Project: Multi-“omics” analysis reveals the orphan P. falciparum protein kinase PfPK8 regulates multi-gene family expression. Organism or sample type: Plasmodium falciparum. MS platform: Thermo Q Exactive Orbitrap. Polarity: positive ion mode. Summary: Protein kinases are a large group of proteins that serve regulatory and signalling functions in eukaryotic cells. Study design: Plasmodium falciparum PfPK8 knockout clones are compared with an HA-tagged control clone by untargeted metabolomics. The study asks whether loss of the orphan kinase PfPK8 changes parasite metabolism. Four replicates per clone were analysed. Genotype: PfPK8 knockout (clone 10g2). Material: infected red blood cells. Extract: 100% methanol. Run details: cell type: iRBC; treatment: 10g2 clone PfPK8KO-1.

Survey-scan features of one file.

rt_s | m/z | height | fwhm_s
883 | 741.125 | 1.2e6 | 7
883 | 378.069 | 6.9e5 | 6
883 | 88.039 | 6.3e5 | 11
883 | 474.220 | 5.9e5 | 10
883 | 491.158 | 3.1e5 | 11
883 | 339.091 | 2.6e5 | 7
884 | 116.034 | 1.3e6 | 10
884 | 86.096 | 3.4e5 | 4
884 | 204.087 | 1.6e5 | 7
885 | 356.086 | 7.6e5 | 8
885 | 625.115 | 3.6e5 | 10
886 | 339.109 | 1.0e6 | 7
886 | 413.790 | 4.0e5 | 12
887 | 222.029 | 4.3e5 | 13
888 | 428.036 | 1.3e6 | 16
888 | 262.051 | 1.3e6 | 13
888 | 458.080 | 1.1e6 | 7
888 | 791.155 | 1.0e6 | 8
888 | 436.746 | 6.2e5 | 6
888 | 166.062 | 3.5e5 | 9
889 | 427.106 | 8.6e5 | 11
889 | 613.295 | 7.1e5 | 9
889 | 509.111 | 5.2e5 | 6
890 | 611.103 | 8.3e5 | 10
890 | 91.784 | 2.2e5 | 11
891 | 974.218 | 5.1e5 | 6
892 | 86.096 | 9.2e5 | 8
892 | 177.127 | 6.7e5 | 6
892 | 713.157 | 5.6e5 | 5
892 | 530.091 | 5.1e5 | 14
892 | 874.239 | 2.8e5 | 7
892 | 389.121 | 1.1e6 | 13
892 | 483.150 | 9.7e5 | 11
892 | 331.756 | 5.7e5 | 24
892 | 342.069 | 4.3e5 | 9
893 | 691.175 | 1.3e6 | 9
893 | 367.091 | 1.3e6 | 12
893 | 395.161 | 5.7e5 | 18
894 | 326.046 | 5.9e5 | 6
894 | 250.119 | 3.9e5 | 11
896 | 184.013 | 7.6e5 | 12
896 | 388.252 | 7.3e5 | 426
896 | 296.172 | 6.6e5 | 15
896 | 148.589 | 4.8e5 | 8
896 | 446.149 | 1.9e5 | 5
897 | 446.119 | 9.3e5 | 10
897 | 352.125 | 6.9e5 | 6
897 | 184.144 | 6.1e5 | 6
897 | 130.035 | 5.4e5 | 4
897 | 228.179 | 5.2e5 | 367
897 | 437.247 | 4.2e5 | 7
897 | 349.264 | 4.0e5 | 9
898 | 277.230 | 7.3e5 | 124
898 | 471.112 | 3.8e5 | 8
898 | 244.154 | 3.1e5 | 9
898 | 131.047 | 3.0e5 | 10
898 | 815.699 | 3.0e5 | 6
899 | 293.145 | 1.1e6 | 9
899 | 348.257 | 5.2e5 | 10
899 | 468.100 | 3.8e5 | 5
899 | 102.055 | 3.2e5 | 6
899 | 340.237 | 1.8e5 | 7
899 | 462.349 | 1.2e5 | 7
900 | 304.162 | 8.8e5 | 12
900 | 177.100 | 5.8e5 | 9
900 | 409.122 | 4.7e5 | 7
900 | 358.164 | 3.1e5 | 9
900 | 343.306 | 3.0e5 | 17
900 | 353.193 | 2.9e5 | 9
900 | 697.538 | 2.9e5 | 17
901 | 130.040 | 1.3e6 | 12
901 | 341.764 | 8.8e5 | 15
901 | 147.125 | 6.9e5 | 12
901 | 340.216 | 5.8e5 | 23
901 | 169.058 | 5.0e5 | 7
901 | 614.139 | 4.8e5 | 9
901 | 412.796 | 4.0e5 | 12
902 | 340.304 | 5.9e5 | 20
902 | 518.130 | 4.3e5 | 9
902 | 526.373 | 3.0e5 | 9
903 | 519.113 | 1.1e6 | 7
903 | 392.287 | 6.5e5 | 569
903 | 276.119 | 4.9e5 | 10
905 | 469.339 | 3.2e5 | 365
905 | 766.113 | 2.9e5 | 7
905 | 495.123 | 2.2e5 | 6
905 | 526.875 | 2.2e5 | 7
905 | 97.028 | 1.3e5 | 5
905 | 124.039 | 1.2e5 | 11
906 | 130.060 | 4.6e5 | 5
906 | 386.112 | 4.0e5 | 12
906 | 323.145 | 3.4e5 | 9
906 | 684.094 | 2.7e5 | 7
906 | 709.067 | 1.1e5 | 9
907 | 377.166 | 1.2e6 | 9
907 | 444.174 | 5.3e5 | 9
908 | 308.064 | 6.2e5 | 11
908 | 532.120 | 5.0e5 | 12
908 | 261.156 | 2.5e5 | 8
908 | 213.048 | 1.9e5 | 6
